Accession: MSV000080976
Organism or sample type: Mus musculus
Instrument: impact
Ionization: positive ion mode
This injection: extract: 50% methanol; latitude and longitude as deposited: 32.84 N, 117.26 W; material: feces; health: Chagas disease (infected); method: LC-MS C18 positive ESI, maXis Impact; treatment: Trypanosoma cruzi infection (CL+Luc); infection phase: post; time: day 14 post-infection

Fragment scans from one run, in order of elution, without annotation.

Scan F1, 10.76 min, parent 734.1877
strong (>30%): 115.081 117.096 157.127 175.139 226.956 361.225 389.255 419.271 424.273 438.292 447.295 453.295 467.314 477.308 482.320 482.813 505.334 511.341 540.360 569.378 621.421 651.424 679.461 686.806 687.138 709.471 731.173 731.507

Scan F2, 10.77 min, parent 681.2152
strong (>30%): 389.254 409.270 438.289 447.294 496.333 505.337 525.355 563.378 621.419 679.461 681.214
medium (5-30%): 117.096 157.109 175.139 186.128 233.179 313.202 331.213 351.229 371.245 380.246 380.749 409.771 438.796 467.310 467.815 496.831 554.377

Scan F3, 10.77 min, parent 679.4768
strong (>30%): 117.097 175.138 186.131 233.178 313.203 380.250 389.254 409.269 438.296 438.794 447.294 467.309 467.814 496.332 505.340 525.353 563.378 583.394 612.421 621.423 676.964 677.216 677.413 677.463 677.713
medium (5-30%): 351.229 409.773 554.371

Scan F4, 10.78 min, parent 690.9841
strong (>30%): 687.475 687.808
medium (5-30%): 687.142 688.142 688.478
weak (<5%): 117.096 216.928 226.954 409.271 438.294 438.793 447.299 467.311 467.812 496.335 525.349 554.377 670.457 671.454 686.804 687.604 687.979 688.221 688.725 688.811 689.442

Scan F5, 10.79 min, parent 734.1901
strong (>30%): 99.086 117.098 226.957 233.178 380.250 389.253 395.256 409.272 419.268 424.276 438.293 447.294 453.293 467.313 477.304 482.319 482.822 496.337 505.340 511.343 511.843 540.360 563.377 593.394 621.422 679.467 686.804 709.473

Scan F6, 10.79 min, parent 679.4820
strong (>30%): 117.096 157.127 175.138 380.252 389.256 409.274 409.775 438.289 438.797 447.294 467.313 496.331 505.339 563.379 621.424 676.966 677.218 677.414 677.465 677.722 677.964
medium (5-30%): 115.082 186.131 313.205 380.750 417.271 467.814 554.374

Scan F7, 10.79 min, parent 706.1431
strong (>30%): 686.808 687.142 687.478 702.486 702.980 703.232 703.482 703.731 706.150
medium (5-30%): 87.051 117.096 226.956 233.179 389.256 438.290 447.299 496.333 505.339 685.963 687.808 692.226 692.727 702.729 702.819 703.161 703.979 704.238 704.475

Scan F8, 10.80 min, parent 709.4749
strong (>30%): 686.810 687.142 687.479 705.807 706.145 706.485 706.820
medium (5-30%): 687.806 688.148 692.219 692.471 706.235 706.742 706.987 707.154 707.233 707.484 707.729 707.973 709.484
weak (<5%): 447.295 670.460 688.476 690.465 691.978 692.980 705.467 705.997

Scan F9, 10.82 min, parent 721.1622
strong (>30%): 721.162
medium (5-30%): 460.305 467.311 717.489 717.743 717.984 718.233 718.482
weak (<5%): 99.086 175.138 373.238 380.247 389.253 402.263 431.280 433.276 438.289 447.296 489.324 496.330 505.335 549.357 563.383 621.419 665.448 679.457 701.820 703.233

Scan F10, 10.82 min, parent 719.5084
strong (>30%): 117.096 717.485 717.740 717.991
medium (5-30%): 175.136 373.238 389.254 402.266 431.278 433.275 438.292 447.295 460.307 467.315 467.814 489.320 496.333 505.333 525.355 549.359 554.379 563.376 621.420 679.458 716.152 716.489 716.820 717.163

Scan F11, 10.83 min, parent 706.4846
strong (>30%): 703.477 706.486
medium (5-30%): 87.050 99.086 117.094 175.136 226.956 409.269 438.292 438.796 447.294 467.311 496.334 505.339 525.355 621.420 679.465 686.808 687.143 687.474 687.809 692.217 702.979 703.226 703.727 703.973 704.224 704.471

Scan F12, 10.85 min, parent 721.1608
strong (>30%): 721.161
medium (5-30%): 175.136 431.282 717.738 717.988 718.241
weak (<5%): 117.096 389.253 402.264 409.268 433.281 438.288 447.296 460.305 467.310 489.325 496.333 496.837 505.333 525.353 549.361 607.396 621.419 665.442 679.457 717.488 718.481 718.736

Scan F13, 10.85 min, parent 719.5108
strong (>30%): 117.096 717.484 717.739 717.991
medium (5-30%): 175.138 375.235 389.254 402.262 409.267 409.772 431.284 433.275 438.288 447.294 460.304 467.311 468.312 489.323 491.320 496.330 505.332 547.362 549.365 563.376 607.405 621.420 665.441 679.461

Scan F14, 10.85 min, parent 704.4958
strong (>30%): 226.955 701.481 701.814 702.147 702.483 702.980
medium (5-30%): 87.050 117.096 158.968 175.135 380.246 389.253 409.270 438.288 438.790 447.295 467.313 467.815 496.330 496.832 505.332 525.855 563.376 621.417 679.459 686.810 687.138 702.729

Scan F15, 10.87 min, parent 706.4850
strong (>30%): 706.485
medium (5-30%): 117.097 380.249 389.253 409.272 438.290 438.791 447.296 467.309 496.330 505.336 679.461 686.803 687.139 702.978 703.228 703.474 703.727
weak (<5%): 87.049 226.956 233.177 371.245 563.378 621.420 687.471 692.219 703.977 704.472

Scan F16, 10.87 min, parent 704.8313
strong (>30%): 117.096 226.956 380.247 409.267 438.291 447.297 467.310 496.332 505.335 554.375 563.377 621.420 679.457 687.137 701.481 701.813 702.146 702.482 702.733 702.976 703.227
medium (5-30%): 87.050 371.242 389.253 467.813 496.835 525.351 686.803

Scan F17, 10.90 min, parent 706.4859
strong (>30%): 706.486
medium (5-30%): 380.248 389.252 409.269 438.291 447.294 467.308 496.331 505.337 525.352 563.376 621.416 679.458 703.226 703.482
weak (<5%): 117.096 157.125 175.136 226.956 233.181 380.749 409.770 438.794 467.810 496.832 687.137 702.981 703.723

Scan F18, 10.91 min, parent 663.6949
strong (>30%): 663.694
medium (5-30%): 115.078 117.094 158.968 226.953 380.250 409.268 417.266 438.288 438.789 447.291 463.289 467.314 467.818 475.314 496.333 505.334 525.353 525.865 533.342 554.387 583.401 583.895 591.381 599.392 612.420 641.435 661.458

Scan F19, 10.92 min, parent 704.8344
strong (>30%): 87.050 117.096 175.137 226.954 351.227 371.244 380.249 389.251 409.270 409.772 438.289 438.789 447.295 467.313 467.815 496.333 496.832 505.335 525.353 554.375 563.377 621.416 679.461 701.813 702.486 702.733 702.974 703.228

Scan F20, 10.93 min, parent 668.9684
strong (>30%): 226.955 665.958 666.209 666.458 666.709 666.959
medium (5-30%): 87.048 117.098 158.968 175.136 388.247 389.252 409.267 409.771 438.798 447.293 467.309 496.333 525.352 554.370 583.397 652.441 652.684 652.939 666.148 667.110 667.203 667.457

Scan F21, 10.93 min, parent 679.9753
strong (>30%): 409.267 525.353 676.963 677.216 677.411 677.462 677.716 677.959 678.416
medium (5-30%): 117.097 389.256 410.266 438.291 439.286 439.785 447.291 467.306 467.812 496.329 505.329 526.354 583.391 584.391 663.442 663.692 663.945 676.453 678.208

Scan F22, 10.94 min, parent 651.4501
strong (>30%): 648.190 648.442 649.431 651.442
medium (5-30%): 108.091 117.095 216.926 226.957 388.751 409.271 439.280 446.286 447.303 453.289 467.314 483.304 496.338 512.328 519.330 548.360 555.371 625.376 647.933 648.102 648.696 648.780 648.932 649.181

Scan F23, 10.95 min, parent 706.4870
strong (>30%): 706.486
medium (5-30%): 389.253 409.269 438.289 447.296 467.312 496.333 505.336 621.421 679.462
weak (<5%): 117.096 175.137 186.129 233.180 351.229 380.248 409.772 438.791 467.815 496.835 525.352 554.376 554.873 563.378 583.395 680.464 703.226 703.485

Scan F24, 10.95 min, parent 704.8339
strong (>30%): 117.097 175.137 186.128 226.957 233.176 371.242 380.250 389.253 409.269 409.773 438.292 438.796 447.294 467.310 467.813 496.330 496.833 505.335 525.352 563.377 621.419 679.462 680.463 702.976 703.225
medium (5-30%): 554.375 583.401 702.475

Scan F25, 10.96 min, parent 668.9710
strong (>30%): 226.954 665.956 666.206 666.458 666.710
medium (5-30%): 87.049 117.097 158.969 186.125 352.834 380.254 402.267 409.269 446.289 467.303 496.341 525.348 533.348 540.351 554.376 612.920 648.440 652.431 652.689 652.939 666.951 667.202 667.458

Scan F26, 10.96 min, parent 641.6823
strong (>30%): 641.680
medium (5-30%): 446.284
weak (<5%): 115.081 298.978 388.237 402.264 403.751 409.264 424.270 431.280 431.790 438.287 447.298 453.801 461.301 518.337 533.350 540.357 540.858 555.366 591.397 617.917 621.417

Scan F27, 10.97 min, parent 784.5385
strong (>30%): 784.536
medium (5-30%): 175.138 381.245
weak (<5%): 117.095 158.097 244.164 389.254 417.263 439.281 439.793 446.283 447.289 449.271 468.303 468.808 497.319 497.831 505.336 518.351 526.339 555.366 584.383 681.434 706.490 721.166 735.500 737.509 740.491

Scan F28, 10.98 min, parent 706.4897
strong (>30%): 706.490
medium (5-30%): 409.273 438.292 447.296 467.314 496.334 679.465
weak (<5%): 117.096 175.138 186.129 233.180 313.202 351.229 380.248 389.256 409.775 438.796 467.817 496.837 505.340 525.356 525.857 554.376 554.878 563.382 583.395 621.423 703.231

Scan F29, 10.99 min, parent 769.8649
strong (>30%): 769.863
medium (5-30%): 226.956
weak (<5%): 99.086 115.080 117.096 175.137 186.129 389.255 409.273 417.270 431.287 446.286 447.292 463.288 475.312 504.328 504.835 505.339 554.374 562.374 563.378 612.423 621.424 679.468 706.158 729.005 737.501 753.503

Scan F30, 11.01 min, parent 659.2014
strong (>30%): 659.201
medium (5-30%): 117.097 158.970 216.925 226.954 380.262 424.279 438.284 453.299 460.811 467.310 489.322 496.334 525.355 525.862 554.373 563.375 641.437 641.931 642.180 655.943
weak (<5%): 166.132 371.255 409.276 482.313 482.820 583.396 612.413
